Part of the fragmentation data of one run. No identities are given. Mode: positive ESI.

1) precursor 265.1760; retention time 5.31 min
     Ion m/z    abundance
=========================
    123.1155          560
    175.1434          414
    188.1508          731
    191.1070          512
    211.0578          609
    211.1707          487
    229.1083          536
    231.2111          999
    247.2130          219
    247.2349          560
    249.1424          414
    265.1721          853

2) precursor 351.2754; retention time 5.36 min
     Ion m/z    abundance
=========================
     95.0890          362
     98.1003          294
     99.0553          353
    101.0593          264
    107.0885          274
    121.1014          548
    128.0790          303
    135.1142          313
    141.1057          607
    149.1265          489
    151.0791          313
    169.1006          264
    176.1307          343
    189.0426          323
    198.1135          264
    221.0688          362
    231.2163          294
    247.0537          274
    248.2289          284
    275.2229          284
    275.2514          362
    291.2439          999
    292.2494          705
    315.1557          303
    334.1462          274
    334.2555          333
    335.6514          274
    349.2535          303

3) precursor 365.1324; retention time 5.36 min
     Ion m/z    abundance
=========================
    109.1072          400
    126.0967          566
    133.0761          483
    158.9834          416
    181.0863          466
    194.1559          400
    200.9660          533
    207.1160          500
    211.0957          449
    219.0658          400
    220.0927          449
    225.1947          633
    239.1321          550
    249.0359          433
    253.1445          533
    257.1498          400
    258.1468          533
    264.0613          466
    273.1508          466
    275.1539          683
    276.1574          433
    278.1467          533
    293.1672          433
    341.1465          416
    354.1494          566
    363.2133          766
    363.3339          500
    365.1336          999

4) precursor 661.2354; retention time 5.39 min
     Ion m/z    abundance
=========================
    105.0234           99
    149.0577          166
    183.1100           97
    222.1392           86
    239.1345          322
    243.2499          124
    247.1666           86
    257.1408          373
    268.1842           91
    275.1519          263
    279.3007           86
    281.1542          105
    281.2343           86
    305.1538           99
    309.2879          110
    326.3025          140
    338.1044           91
    344.3168          333
    345.2256          148
    347.1220          269
    347.2182           94
    349.1972          164
    365.1288          465
    383.1406          164
    389.0869           94
    606.4297          107
    659.4117          115
    661.2403          999

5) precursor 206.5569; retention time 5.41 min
     Ion m/z    abundance
=========================
    105.0342          999
    106.0402          159
    142.0917          111
    149.0617          101
    150.1017          130
    160.9924          116
    171.0304           97
    179.0016          246
    186.0320          140
    195.0535          212
    197.0103          357
    198.0156          130
    203.0210           72
    203.1061          116

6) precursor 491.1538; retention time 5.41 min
     Ion m/z    abundance
=========================
     93.0698           57
    105.0335          170
    149.0600          135
    150.0618           59
    160.9904           71
    174.0990           55
    193.1197           83
    193.1557           67
    195.1007           61
    215.0280           57
    247.1395           57
    267.0550          101
    334.0965          999
    335.0970           99
    337.1091           59
    338.6685           59
    344.2584           59
    351.2177           77
    353.0701           63
    353.2509           61
    354.0598           61
    371.0848          163
    374.2758           63
    386.1893           65
    389.0887           57
    411.2424           61
    473.3273           63
    475.1049           91

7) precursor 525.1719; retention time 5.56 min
     Ion m/z    abundance
=========================
     99.0413          264
    109.1154          213
    114.0629          191
    131.1076          235
    133.0644          228
    145.0477          272
    155.0901          272
    166.1020          206
    167.0659          191
    177.1732          242
    183.1014          191
    193.0306          206
    202.1049          272
    227.2041          220
    239.1635          272
    245.1226          191
    257.0787          191
    303.1975          191
    319.0916          206
    343.1240          228
    346.6819          257
    413.2266          220
    429.3058          250
    430.2389          250
    489.3119          338
    490.2859          198
    523.2875          639
    525.1740          999

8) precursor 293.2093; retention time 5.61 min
     Ion m/z    abundance
=========================
     95.0515          143
    117.0690          158
    151.1096          237
    153.1154          143
    163.1081           69
    175.1544          114
    177.1288           74
    178.1347          124
    213.0595           94
    213.1496          104
    216.1841          109
    221.1105          119
    223.1258          148
    231.1754          129
    246.0159          114
    246.2190          143
    263.0917          178
    274.1725           84
    275.1984          158
    277.1781          163
    281.0475          109
    290.8162           64
    293.2074          999

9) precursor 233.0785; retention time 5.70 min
     Ion m/z    abundance
=========================
     87.0977          267
    109.1010          198
    113.0551          267
    160.9733          250
    171.0276          190
    175.0988          250
    185.0958          336
    207.0844          103
    217.1100          190
    217.1481          138
    217.1980          146
    233.0773          999

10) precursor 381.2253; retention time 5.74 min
     Ion m/z    abundance
=========================
     98.0507           34
    114.0925           45
    123.1152           30
    130.9910           26
    133.1009           27
    136.1184           34
    157.1002           30
    174.1639           32
    192.0907           26
    207.1639           31
    231.1046           39
    235.1242           27
    236.2125           37
    237.1868           31
    245.0909           35
    277.2542           30
    282.0987           32
    287.0842           28
    294.2822           34
    320.2910           50
    322.2721           34
    325.3468           27
    336.6798           35
    343.2783           33
    361.2061           30
    365.3130           32
    366.3033           36
    381.2233          999

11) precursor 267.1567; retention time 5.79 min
     Ion m/z    abundance
=========================
     84.0818          105
     93.0677          118
    117.0687          123
    135.1192          140
    137.1360          123
    149.1003           57
    149.1514           44
    149.1708           48
    158.1006          136
    167.1380           83
    173.0859          145
    193.1525           92
    205.1914          105
    209.1902           88
    223.2175           39
    245.0573           70
    245.1009           66
    245.1321           88
    249.1676           75
    249.2273          118
    251.1646          158
    251.1853          136
    257.1523          105
    261.0406          101
    267.1558          999

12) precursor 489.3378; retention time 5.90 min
     Ion m/z    abundance
=========================
     93.0697           72
    113.0625           77
    123.0803           77
    123.1201          141
    137.1015           89
    145.0960           67
    149.0640           72
    199.1632           89
    200.1565           82
    227.1234           74
    289.1168           69
    305.1221           69
    320.1567           84
    324.2748           84
    335.2210           77
    357.2066           96
    386.2124           87
    405.8201           87
    408.2107           69
    422.6931           94
    429.2695           64
    447.2750           72
    469.3405           74
    474.3326           67
    481.2713           64
    487.2966          148
    487.3318           67
    489.3416          999

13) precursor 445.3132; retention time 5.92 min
     Ion m/z    abundance
=========================
    109.1031           59
    113.0700          128
    122.0948           85
    125.0902           67
    137.0896           87
    193.1971           74
    194.9755           87
    221.1903           69
    222.9264           64
    236.1523           64
    238.1918           64
    239.1240           69
    253.0813           67
    267.1512           64
    279.2240           69
    291.0843           64
    343.0363           79
    349.2087           67
    365.1547           61
    371.2574           59
    410.3341           79
    423.1616           79
    424.7348           69
    427.1104           59
    427.3326           67
    439.1543           59
    440.1523           72
    445.3142          999

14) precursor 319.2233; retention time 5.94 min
     Ion m/z    abundance
=========================
     95.0860          161
    151.0933          121
    153.0900          268
    165.1253          148
    175.1167          161
    177.0723          168
    195.1389          127
    237.1594          101
    239.1262          101
    241.1507          255
    255.2329          228
    259.1901          127
    273.1829          134
    275.1977          121
    286.1505          168
    289.1362          208
    301.0993          127
    301.1961          134
    302.1785          141
    302.2111          127
    312.1463          288
    317.2086          208
    319.2214          999

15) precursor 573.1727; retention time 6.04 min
     Ion m/z    abundance
=========================
    107.0886          304
    109.0990          287
    125.0948          278
    134.1052          348
    148.0908          304
    162.0745          365
    173.1780          278
    181.1240          287
    190.1177          243
    205.1263          295
    209.0553          287
    218.1209          243
    235.0932          269
    264.0746          321
    275.1559          243
    282.1803          313
    303.2469          261
    304.1145          295
    335.1850          252
    365.1311          278
    371.2307          252
    394.3409          269
    435.2654          434
    531.3284          252
    537.3396          269
    559.3685          313
    571.3976          452
    573.1774          999

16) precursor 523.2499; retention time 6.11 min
     Ion m/z    abundance
=========================
    109.0655          110
    127.1125          234
    143.1086          155
    165.0892          110
    182.0898          115
    187.1524          124
    198.1414          137
    199.9817          146
    251.1963          115
    267.1736          115
    291.1281          164
    291.2504          141
    314.1875          128
    315.1660          124
    322.1836          119
    375.2813          115
    411.7386          119
    430.2888          115
    447.3462          146
    453.2625          119
    467.3490          115
    468.2967          164
    471.2015          119
    478.7795          181
    495.2553          124
    507.3295          124
    521.3211          141
    523.2516          999

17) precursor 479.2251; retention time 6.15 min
     Ion m/z    abundance
=========================
    101.0612           77
    117.0666           53
    137.1244           57
    139.0433           59
    163.1764           48
    173.1525           90
    174.1671           57
    194.1253           86
    197.1223           48
    219.0804           49
    231.1295           57
    243.1643           59
    267.1216           51
    309.1740           48
    327.2580           53
    335.2026           51
    354.3104           62
    365.1438           48
    407.2020          146
    408.2239           59
    418.3273           53
    424.2583           48
    437.1962           60
    441.3369           55
    443.3503           51
    460.3366           53
    477.2426           59
    479.2262          999

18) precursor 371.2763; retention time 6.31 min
     Ion m/z    abundance
=========================
     95.0864           60
    136.1167          100
    147.0698           92
    153.0907           69
    190.9533          155
    197.0248           60
    200.1173           72
    223.1614           72
    229.1359           57
    244.0736           80
    251.0295           80
    264.2682           63
    268.2683          129
    269.2657           92
    279.2341           94
    283.2786           60
    291.1897          103
    291.2305           80
    306.2540           80
    321.1163           69
    324.0744           89
    335.1776           54
    335.2104          106
    336.2733           63
    337.1456           77
    369.1750           54
    369.4256          109
    371.2745          999

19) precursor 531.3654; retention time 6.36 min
     Ion m/z    abundance
=========================
     89.0581          253
     99.1206          313
    133.0851          201
    141.0913          261
    163.0744          224
    167.0426          239
    177.1017          231
    221.1424          216
    226.1396          261
    234.0844          268
    251.1139          343
    253.1662          231
    261.1483          216
    265.1460          201
    266.0872          216
    279.2066          246
    291.1617          291
    346.2259          224
    349.2190          239
    391.2610          231
    426.2660          209
    451.3688          216
    455.3207          201
    529.1064          239
    529.2118          239
    529.2997          261
    529.3499          686
    531.3658          999

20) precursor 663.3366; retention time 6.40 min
     Ion m/z    abundance
=========================
    115.1118           77
    123.1155           75
    131.0688           67
    156.1435           70
    188.0087           75
    239.0866           80
    271.0775           75
    271.1299           85
    281.2470           72
    285.0874           92
    289.2417           72
    337.1067           70
    349.1763           92
    349.2638           92
    366.1669           75
    437.2649           70
    453.1435           92
    471.2920           80
    535.3088          107
    542.2287           70
    543.3907          240
    544.3871          102
    583.3646          137
    584.3677           82
    661.2423           80
    661.3888          145
    661.4457          247
    663.3364          999

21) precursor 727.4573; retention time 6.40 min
     Ion m/z    abundance
=========================
     82.0381          126
    109.0675          126
    139.0808          131
    167.1045          143
    247.1597          114
    251.1267          122
    283.1472          118
    287.1490          118
    305.2295          114
    363.1967          122
    372.1128          135
    395.2737          169
    405.2189          122
    406.2850          118
    419.1786          126
    425.1691          118
    438.2149          114
    450.3246          114
    475.2821          122
    499.2873          114
    539.3389          148
    547.3044          177
    649.4774          219
    718.9042          139
    724.4616          152
    725.0847          126
    725.4319          122
    727.4600          999

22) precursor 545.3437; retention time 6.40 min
     Ion m/z    abundance
=========================
     93.0312          195
     95.0861          221
    112.0893          201
    113.0592          337
    201.1266          188
    230.1977          188
    249.1323          188
    261.0985          227
    272.9990          240
    279.9860          227
    298.1800          188
    306.2010          195
    319.2128          188
    329.2133          545
    333.2108          221
    335.1221          201
    337.1119          188
    338.1365          201
    343.2220          279
    345.1005          188
    375.2078          214
    387.2439          435
    443.3240          195
    445.3642          240
    533.2972          208
    543.3245          441
    543.3571          195
    545.3481          999

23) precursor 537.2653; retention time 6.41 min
     Ion m/z    abundance
=========================
    123.0802           81
    161.0893           81
    175.1302           65
    195.1392           76
    226.1637           76
    228.9334           86
    255.1188           81
    265.1558           62
    268.1672           67
    281.1869           76
    321.0477           65
    335.1877           70
    337.1155           73
    351.1906           73
    379.1606           67
    411.2575           76
    419.2439           67
    450.2696           97
    465.2473          224
    467.9990           95
    488.3521           81
    503.4030           76
    514.5269           73
    522.9589           84
    523.3824           81
    534.7883           97
    535.3232           65
    537.2682          999

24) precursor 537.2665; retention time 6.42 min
     Ion m/z    abundance
=========================
     97.0714           50
    113.0630           56
    115.1098           72
    126.1011           50
    143.1093          100
    149.0931           50
    171.1188           62
    189.1274           58
    211.1015           58
    227.1384           68
    262.1457           50
    265.1529           70
    279.2337           64
    311.1909           66
    314.2865           64
    356.2850           70
    414.1750           56
    415.3066           54
    465.2453          203
    466.2253           56
    466.2535           64
    479.2680           56
    494.2810           54
    528.7501           75
    534.3148           62
    535.2496           62
    535.6321           62
    537.2672          999

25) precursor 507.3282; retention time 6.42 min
     Ion m/z    abundance
=========================
     93.0716          127
     99.0335           84
     99.0474           80
    123.1201          140
    145.0216           80
    158.1183           97
    181.0809           80
    193.1610           87
    207.1402           97
    215.1280          120
    219.0362           90
    229.1477           87
    231.1720           87
    279.1905           97
    292.0940          117
    293.1501           97
    361.2298           87
    385.7506          110
    394.2889          117
    421.2203          104
    429.3199          127
    464.3019          117
    470.3376          100
    476.3166          117
    479.0326           90
    505.1969           94
    505.3064           87
    507.3300          999

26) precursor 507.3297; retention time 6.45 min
     Ion m/z    abundance
=========================
     93.0602           53
    102.0608           59
    133.0908           55
    181.1238           48
    184.1191           52
    185.1329           63
    203.1798           50
    218.0854           57
    219.1395           48
    232.0904           68
    241.1206           55
    263.1366           53
    264.1196           52
    268.1579           63
    281.2408           57
    293.1775           55
    326.2647           74
    332.1871           50
    381.1963           63
    392.2119           46
    420.2729           55
    421.2208           85
    425.7490           52
    426.3040           46
    455.3515           52
    473.3548           46
    505.2733           68
    507.3311          999

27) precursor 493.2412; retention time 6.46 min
     Ion m/z    abundance
=========================
    109.0635           22
    139.0433           31
    141.0914           22
    145.1007           20
    161.1324           23
    179.1058           20
    180.1467           25
    197.0748           23
    221.1199           24
    223.1700           20
    233.1107           21
    307.2162           24
    331.2111           21
    337.0829           20
    349.1967           26
    364.1854           37
    369.1609           22
    398.2094           24
    421.2180          183
    422.2228           28
    446.2851           20
    446.7812           24
    460.3281           21
    472.7375           21
    475.3260           20
    475.3867           22
    491.2899           32
    493.2417          999

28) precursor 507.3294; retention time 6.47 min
     Ion m/z    abundance
=========================
    102.0707           77
    105.0722           59
    107.0843           55
    117.0838           69
    125.0589           65
    137.1314           53
    138.1290           51
    192.1216           53
    227.1833           65
    247.1975           57
    300.1988           51
    317.2058           57
    333.1966           81
    359.2078           65
    391.2891           51
    421.2135           75
    426.8177           79
    429.3269           55
    430.3344           57
    430.3798           59
    477.2818           51
    479.2372           63
    482.1102           53
    482.7838           69
    501.3635           63
    505.3171           81
    505.3578          116
    507.3318          999

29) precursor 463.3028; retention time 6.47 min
     Ion m/z    abundance
=========================
    147.1179           46
    172.1101           49
    175.1066           44
    199.1265           74
    204.0179           57
    217.1304           53
    227.1113           61
    227.1473           51
    232.0720           46
    239.1360           49
    243.1221           49
    277.1609           70
    284.0093           80
    306.1943          108
    317.2023           57
    319.2165           65
    338.1624           51
    346.2745           59
    361.2186           65
    364.2149           65
    373.2703           51
    383.3253           46
    422.2262           49
    443.1525           59
    449.3239           46
    457.3079           46
    461.2859           46
    463.3039          999

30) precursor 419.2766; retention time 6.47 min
     Ion m/z    abundance
=========================
     95.0474           87
     97.0655           82
    107.0843           68
    113.0148           87
    117.0924           70
    141.0229           65
    164.0884           58
    183.0585           53
    195.0615           49
    199.0984           78
    226.0920           87
    231.1688           58
    236.2010           73
    261.0987           61
    287.0783           70
    295.0865           75
    319.1631           51
    329.1846           63
    335.1953           56
    343.2092           58
    343.2793           70
    344.1987           75
    366.1481           49
    398.2014           73
    402.1853           61
    403.0684           51
    403.3563           73
    419.2745          999

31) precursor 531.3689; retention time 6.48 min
     Ion m/z    abundance
=========================
     89.0597          523
     89.0732          304
     97.0930          285
    125.0834          276
    131.0758          333
    166.0970          295
    177.1178          352
    179.1538          324
    217.1187          314
    221.1486          324
    247.1600          400
    261.1180          352
    327.1535          333
    353.6996          295
    358.3101          285
    363.2236          314
    389.3298          304
    401.2513          295
    413.1946          447
    413.2718          466
    471.2664          295
    471.3080          590
    472.3046          371
    477.1948          295
    492.3788          304
    500.7171          343
    528.9285          295
    529.3571          999

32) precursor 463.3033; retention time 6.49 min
     Ion m/z    abundance
=========================
     85.1019          241
    166.0943          262
    168.1461          152
    177.0752          179
    183.0853          172
    188.0087          193
    205.1514          248
    214.1153          165
    257.1586          152
    261.0856          227
    277.1772          152
    278.1529          200
    305.2086          172
    317.2587          186
    318.1390          193
    362.2371          200
    375.2772          165
    386.2783          158
    399.3105          158
    402.1490          158
    411.2413          200
    434.2302          255
    435.3389          207
    457.8144          152
    458.3088          179
    461.1654          186
    461.2844          248
    463.3036          999

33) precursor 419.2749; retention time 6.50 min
     Ion m/z    abundance
=========================
     85.1024          142
    117.0945          125
    137.0963          121
    141.1646          190
    165.0590          116
    169.0123          138
    181.8049           99
    236.1059          138
    255.2015           90
    275.1023          181
    276.1934           95
    278.0167          172
    278.8076           82
    348.1890           99
    350.1091           86
    357.2625          112
    357.7633          142
    359.1093           99
    367.2537           86
    369.1452           86
    371.2373          108
    375.3158           86
    381.2379          103
    393.1977           95
    396.1768          112
    411.2211          134
    417.2648          125
    419.2752          999

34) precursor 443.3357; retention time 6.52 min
     Ion m/z    abundance
=========================
     85.0972          153
     89.0607           85
     99.1205           85
    133.0871           85
    134.0955           79
    147.0790           71
    151.0763           98
    159.1112          109
    166.0891           93
    175.1116           79
    196.1418           76
    241.1633           76
    244.1351           82
    257.2447           74
    298.6752          106
    301.2827           74
    311.2324           85
    334.2001          104
    340.2084           82
    361.2559           79
    369.2713           76
    370.2172           90
    419.1824          101
    423.2164           93
    429.3098           98
    435.2971           98
    441.3157          139
    443.3351          999

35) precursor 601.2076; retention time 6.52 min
     Ion m/z    abundance
=========================
     85.1037          176
    133.0835          339
    144.0994          200
    157.0904          176
    176.1277          182
    176.1462          279
    187.1467          194
    209.1180          212
    228.0874          170
    231.2230          182
    232.1414          206
    233.0711          466
    261.1144          242
    277.1360          188
    289.1500          170
    310.1688          176
    313.2100          164
    345.2038          170
    369.2522          176
    381.0946          448
    381.1950          182
    428.2500          182
    479.1711          279
    485.3243          188
    557.3253          212
    598.3288          170
    598.9818          182
    601.2048          999

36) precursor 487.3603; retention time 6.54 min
     Ion m/z    abundance
=========================
    133.0869           66
    165.1326           68
    174.0717           62
    177.1037           50
    191.1035           50
    201.1484           64
    221.1416           74
    233.0823           68
    271.0338           56
    271.1729           66
    274.0255           56
    275.1673           62
    280.1982           50
    288.1442           74
    295.2425           66
    349.2104           60
    376.2370           70
    378.2251           88
    385.2325           86
    386.1908           70
    387.2325           54
    389.2062           70
    445.2827           62
    469.3466           56
    471.3290           64
    485.3343          134
    485.5202           60
    487.3589          999

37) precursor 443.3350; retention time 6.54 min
     Ion m/z    abundance
=========================
     85.0998           71
     89.0446           55
     91.0534           58
    123.1150           60
    159.0353           73
    165.0431           58
    185.1409           62
    204.1933           75
    229.0199           60
    241.1130           66
    245.2246           60
    293.0633           55
    317.2043           55
    340.1743           66
    348.2323           64
    351.1930           71
    352.2014           69
    379.2483           71
    385.2990           60
    402.1674           60
    419.1679           55
    421.2590           73
    426.3262           73
    427.3295           66
    435.7570           58
    438.1715           75
    441.3161          237
    443.3331          999

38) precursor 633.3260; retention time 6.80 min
     Ion m/z    abundance
=========================
    113.1311           53
    159.1136           56
    174.1562           67
    199.1515           55
    231.0624           53
    237.0714           53
    241.1137           51
    241.1848           49
    291.1310           69
    318.1920           65
    321.1866           63
    336.8374           53
    349.1183           55
    363.2798           51
    425.3083           51
    513.3760          208
    514.3704           67
    552.2863           60
    553.3632           91
    554.4456           55
    568.1423           58
    581.3862           67
    617.4576           81
    627.3344           62
    629.3612           51
    631.4098           72
    631.7515           63
    633.3253          999

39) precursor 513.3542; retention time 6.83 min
     Ion m/z    abundance
=========================
    134.0864          114
    149.1319          114
    173.1251          118
    175.1322          136
    177.1097          118
    177.1283          136
    177.1548          123
    178.1170          150
    185.1336          154
    191.1841          123
    237.1414          118
    264.1677          123
    289.1792          195
    323.2782          118
    327.1785          123
    352.7599          154
    397.2697          263
    400.2862          145
    404.2444          132
    421.2239          132
    425.2390          141
    438.3442          118
    440.2768          159
    456.3073          141
    482.2498          127
    491.2744          154
    504.7399          154
    513.3568          999

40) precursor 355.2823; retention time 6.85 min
     Ion m/z    abundance
=========================
    115.1053          164
    117.0495          127
    141.1220          143
    171.0038          111
    174.0670          148
    187.0241          127
    239.1572          100
    249.0699          116
    251.0350           95
    256.1120           58
    269.2083          106
    286.0935          127
    307.0901          153
    321.2045           90
    331.2541          132
    339.2944           74
    350.0978           32
    353.1188          122
    353.1513          153
    353.2722          106
    355.2796          999

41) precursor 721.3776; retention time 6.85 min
     Ion m/z    abundance
=========================
     87.0455           44
    147.1176           47
    153.0877           42
    165.0922           47
    217.1096           45
    247.1846           45
    276.1866           56
    283.1604           49
    299.1193           47
    309.6955           61
    319.2054           49
    331.7110           45
    398.3002           52
    445.3135           50
    504.2654           52
    557.4230           45
    558.2321           45
    558.3591           44
    558.4155           49
    601.4238          199
    602.4280           86
    604.4236           44
    620.4503           64
    621.4318           49
    710.3964           45
    719.3923           77
    719.4606           60
    721.3772          999

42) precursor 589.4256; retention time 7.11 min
     Ion m/z    abundance
=========================
     91.0556           71
    117.0556           71
    157.1004           71
    161.1144           69
    177.0856          110
    208.1083           77
    248.9410           63
    271.0379           63
    272.1932           74
    273.1336           74
    288.2059           58
    309.1034           60
    333.1923           71
    337.1225           60
    370.3014           66
    414.1376           66
    431.2925           66
    479.2538           69
    523.4138           82
    548.9637           82
    553.3116           82
    557.2818           71
    570.5324           85
    573.3662           63
    579.7499           74
    586.4776          110
    587.3846          104
    589.4264          999

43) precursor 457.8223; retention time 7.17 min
     Ion m/z    abundance
=========================
     89.0609          400
     90.0683          573
     91.0556          386
    113.1342          386
    126.1256          440
    133.0860          639
    147.0961          520
    149.0225          440
    151.0985          453
    162.1426          560
    177.1104          999
    188.1044          440
    212.1500          413
    213.1723          386
    225.0839          386
    239.1482          560
    254.1497          480
    298.1698          426
    307.8447          453
    331.1713          400
    377.2094          466
    437.2342          520
    446.8323          680
    447.3419          413
    449.3044          586
    449.8165          440
    450.3120          400
    455.3253          720

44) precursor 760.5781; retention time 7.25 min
     Ion m/z    abundance
=========================
     85.1038          274
     87.0455          207
     89.0600          200
    117.0945          244
    127.1542          237
    133.0859          266
    133.1104          229
    135.1098          185
    171.1304          215
    177.1149          178
    189.1189          215
    203.1056          200
    205.1599          192
    244.1663          244
    255.1696          252
    283.1772          200
    327.2108          222
    343.2752          185
    346.3334          237
    365.2375          185
    393.6558          192
    475.3428          200
    504.1313          192
    505.3194          222
    548.9221          185
    660.3853          192
    700.5214          192
    760.5782          999

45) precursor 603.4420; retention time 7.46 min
     Ion m/z    abundance
=========================
    110.9159           57
    115.1105          103
    117.0892          139
    173.1487          137
    175.1089           61
    175.1350          174
    176.1357           50
    176.1701           54
    209.1181           52
    233.1709          141
    291.2178           91
    327.1424           57
    349.2638           52
    377.2512           73
    395.9193           69
    425.3128           83
    438.2858           75
    445.2507           50
    450.1935           59
    453.1350           54
    464.3013           75
    513.7683           81
    558.2183           57
    561.8518           61
    583.9056           75
    584.4640           61
    600.4758           73
    603.4427          999

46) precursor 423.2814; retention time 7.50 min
     Ion m/z    abundance
=========================
    117.0930          159
    133.0860          362
    151.0933          159
    159.1336          165
    169.0845          159
    173.1482          132
    177.1067          291
    199.1288          148
    211.2380          165
    231.1954          132
    233.0949          143
    233.1790          318
    249.2174          143
    291.2156          258
    307.1769          137
    307.6693          192
    309.1837          143
    327.2116          176
    341.2888          137
    371.2328          143
    385.2528          143
    394.8969          132
    405.3511          274
    413.2926          187
    415.2728          181
    421.2149          143
    421.7423          132
    423.2802          999

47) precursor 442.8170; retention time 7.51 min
     Ion m/z    abundance
=========================
     87.0565          451
     89.0486          435
     89.0617          935
     99.1165          403
    117.0921          451
    133.0895          403
    151.0982          902
    175.1404          354
    189.1679          467
    210.1153          644
    211.2455          483
    219.1770          387
    234.2273          370
    239.2586          354
    242.2807          580
    295.1678          516
    297.0525          387
    297.2379          516
    329.6897          596
    330.1925          403
    343.3263          467
    361.3341          403
    399.1029          532
    427.3639          387
    429.2845          483
    434.2751          387
    434.3041          403
    434.8189          999

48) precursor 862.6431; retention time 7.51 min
     Ion m/z    abundance
=========================
    113.0632          192
    115.0710          254
    117.0932          184
    134.0838          200
    177.1014          169
    179.0307          207
    179.1399          230
    184.0725          307
    211.2368          192
    239.1508          161
    325.1637          169
    328.2052          169
    383.2073          238
    424.2530          215
    455.2478          161
    463.2754          161
    491.2733          261
    518.2050          177
    552.6555          184
    707.4951          169
    739.9863          184
    745.4843          169
    803.2128          169
    823.5911          169
    845.6198          461
    860.6092          230
    860.8137          184
    862.6412          999

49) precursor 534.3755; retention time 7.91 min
     Ion m/z    abundance
=========================
     81.0275          233
     81.0724          233
     97.0674          316
     99.0806          691
    115.0747          266
    117.0900          533
    118.0999          225
    157.1259          999
    160.1076          216
    173.1543          366
    206.1381          225
    215.1658          400
    233.1756          291
    251.1330          275
    291.2157          300
    292.2264          266
    309.2508          233
    331.2273          225
    348.2857          233
    371.2461          258
    407.2731          258
    423.7372          216
    451.6864          316
    469.0552          258
    485.2940          266
    486.8570          308
    489.3385          283
    523.3916          250

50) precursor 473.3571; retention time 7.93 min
     Ion m/z    abundance
=========================
     86.9860          108
    101.0958          211
    113.9565          138
    115.0750          196
    115.1111          857
    116.0773          123
    117.0491          115
    117.0895          999
    118.0948          280
    135.1028          115
    157.1167          135
    157.1878           96
    173.1503          722
    174.1577          100
    175.1324          934
    176.1352          131
    193.1578          100
    222.0672           92
    233.1748          565
    251.1990          115
    277.8040          104
    285.8139          100
    286.0698           96
    291.2158          254
    307.2052          127
    363.1850          104
    413.7811          115
    471.3660          154

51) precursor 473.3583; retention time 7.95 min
     Ion m/z    abundance
=========================
     99.0805          151
    101.0976           60
    115.0738          161
    115.1120          621
    116.1156           67
    117.0903          999
    117.1223           30
    118.0960           95
    135.1020           57
    159.1377           56
    166.1274           45
    173.1539          393
    174.1618           58
    175.1327          645
    176.1323           44
    176.1361           43
    223.1009           35
    233.1747          411
    234.1792          136
    251.1828           72
    291.2147          178
    307.2468           37
    309.2288           89
    349.2540           65
    367.2647           46
    425.3122           39
    465.3390           42
    471.3405           38

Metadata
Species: Homo sapiens
MS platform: maXis
Sample: material: skin swab, upper back; clinical group: healthy; method: reverse phase C18, positive ESI, Maxis Impact II; time: Week 8
Dataset: Lululemon clothes study
Repository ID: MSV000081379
